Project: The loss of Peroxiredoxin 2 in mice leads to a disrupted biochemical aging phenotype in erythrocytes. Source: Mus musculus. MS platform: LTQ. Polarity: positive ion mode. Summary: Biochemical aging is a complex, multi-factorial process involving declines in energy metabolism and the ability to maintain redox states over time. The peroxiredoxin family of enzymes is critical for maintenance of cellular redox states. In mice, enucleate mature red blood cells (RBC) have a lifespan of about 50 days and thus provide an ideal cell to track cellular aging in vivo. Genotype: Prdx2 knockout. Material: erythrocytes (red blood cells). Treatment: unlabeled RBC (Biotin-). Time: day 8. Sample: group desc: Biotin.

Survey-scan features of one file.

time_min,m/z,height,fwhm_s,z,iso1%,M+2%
4.11,159.1,2.5e4,60,-,-,-
4.11,584.4,1.3e4,2,-,-,-
4.12,155.1,3.2e4,57,-,-,-
4.12,413.0,1.2e4,7,-,-,-
4.12,100.2,3.7e4,71,-,-,-
4.12,332.2,2.9e4,2,-,-,-
4.13,164.1,5.7e4,76,-,-,-
4.13,356.2,4.6e4,2,1,24,19
4.13,599.4,2.1e4,3,1,36,-
4.13,606.4,1.7e4,2,1,37,-
4.13,328.1,1.1e4,9,-,-,-
4.14,270.0,2.4e4,2,-,-,-
4.14,810.6,1.5e4,2,-,-,-
4.14,216.1,2.8e4,8,-,-,-
4.14,292.1,1.3e4,3,-,-,-
4.15,272.1,1.5e4,4,-,-,-
4.15,401.3,1.2e4,4,-,-,-
4.15,431.4,1.2e4,2,-,-,-
4.16,174.1,4.7e4,40,-,-,-
4.16,410.9,3.9e4,10,-,-,-
4.16,621.5,2.4e4,2,-,-,-
4.16,363.1,1.8e4,2,1,34,-
4.16,409.1,1.8e4,6,-,-,-
4.16,311.0,1.1e4,14,-,-,-
4.16,445.6,1.1e4,3,-,-,-
4.17,347.2,3.4e4,2,1,35,-
4.17,576.1,1.1e4,2,-,-,-
4.18,255.1,4.5e4,3,-,-,-
4.18,285.1,1.6e4,3,-,-,-
4.18,575.0,1.3e4,2,-,-,-
4.18,427.2,1.3e4,7,-,-,-
4.18,811.4,1.1e4,3,-,-,-
4.18,405.4,3.0e4,3,-,-,-
4.18,253.2,2.7e4,3,-,-,-
4.18,226.2,2.6e4,4,-,-,-
4.18,643.5,2.4e4,2,-,-,-
4.18,331.1,2.0e4,5,-,-,-
4.18,412.6,1.7e4,2,-,-,-
4.18,605.6,1.3e4,4,-,-,-
4.18,605.1,1.3e4,3,-,-,-
4.18,631.5,1.1e4,5,-,-,-
4.19,194.2,7.2e4,4,-,-,-
4.19,405.7,1.9e4,3,-,-,-
4.19,435.0,1.3e4,3,-,-,-
4.20,315.1,3.0e4,2,-,-,-
4.20,323.5,2.4e4,11,-,-,-
4.20,439.7,1.7e4,2,-,-,-
4.20,250.1,1.6e4,12,-,-,-
4.20,429.0,1.2e4,3,-,-,-
4.20,411.4,5.0e4,5,-,-,-
4.20,332.2,2.3e4,2,-,-,-
4.20,946.3,1.3e4,4,-,-,-
4.20,309.0,1.3e4,13,-,-,-
4.20,339.2,1.1e4,2,-,-,-
4.21,248.1,1.6e4,2,-,-,-
4.22,665.4,1.3e4,2,-,-,-
4.22,672.9,2.7e4,2,1,18,-
4.22,372.7,2.1e4,3,-,-,-
4.22,249.2,1.8e4,5,-,-,-
4.22,445.0,1.6e4,1,-,-,-
4.22,584.4,1.5e4,3,-,-,-
4.23,592.9,5.4e4,1,-,-,-
4.23,540.3,1.2e4,5,-,-,-
4.24,590.5,4.8e4,1,-,-,-
4.24,670.9,4.0e4,2,-,-,-
4.24,672.2,3.5e4,2,-,-,-
4.24,406.2,2.9e4,1,-,-,-
4.24,464.3,2.7e4,2,-,-,-
4.24,471.0,1.5e4,3,-,-,-
4.24,491.9,1.1e4,3,-,-,-
4.24,319.0,1.1e4,3,-,-,-
4.25,466.2,1.2e4,3,-,-,-
4.26,489.7,1.1e4,3,-,-,-
4.26,479.1,2.4e4,3,-,-,-
4.26,356.1,1.3e4,4,-,-,-
4.26,478.0,1.2e4,2,-,-,-
4.27,355.1,3.2e4,3,-,-,-
4.27,479.0,2.5e4,3,-,-,-
4.27,483.7,1.7e4,2,-,-,-
4.27,343.9,1.1e4,3,-,-,-
4.28,157.1,4.2e4,73,-,-,-
4.28,719.1,1.2e4,2,1,31,-
4.28,294.1,1.9e4,7,-,-,-
4.28,264.1,1.6e4,7,-,-,-
4.29,493.8,3.9e4,3,-,-,-
4.29,521.2,1.1e4,3,-,-,-
4.30,187.0,4.9e4,70,-,-,-
4.30,315.2,3.4e4,2,-,-,-
4.30,498.5,1.7e4,2,1,40,-
4.30,332.9,1.3e4,2,-,-,-
4.30,494.2,1.1e4,3,-,-,-
4.31,190.1,4.0e4,14,-,-,-
4.31,453.8,2.3e4,8,-,-,-
4.31,390.3,1.7e4,3,-,-,-
4.31,394.4,5.3e4,5,-,-,-
4.31,307.1,1.4e4,7,-,-,-
4.32,508.4,3.9e4,2,1,32,23
4.32,392.1,2.1e4,8,-,-,-
4.33,311.1,1.9e4,3,-,-,-
4.33,523.0,3.5e4,2,1,30,-
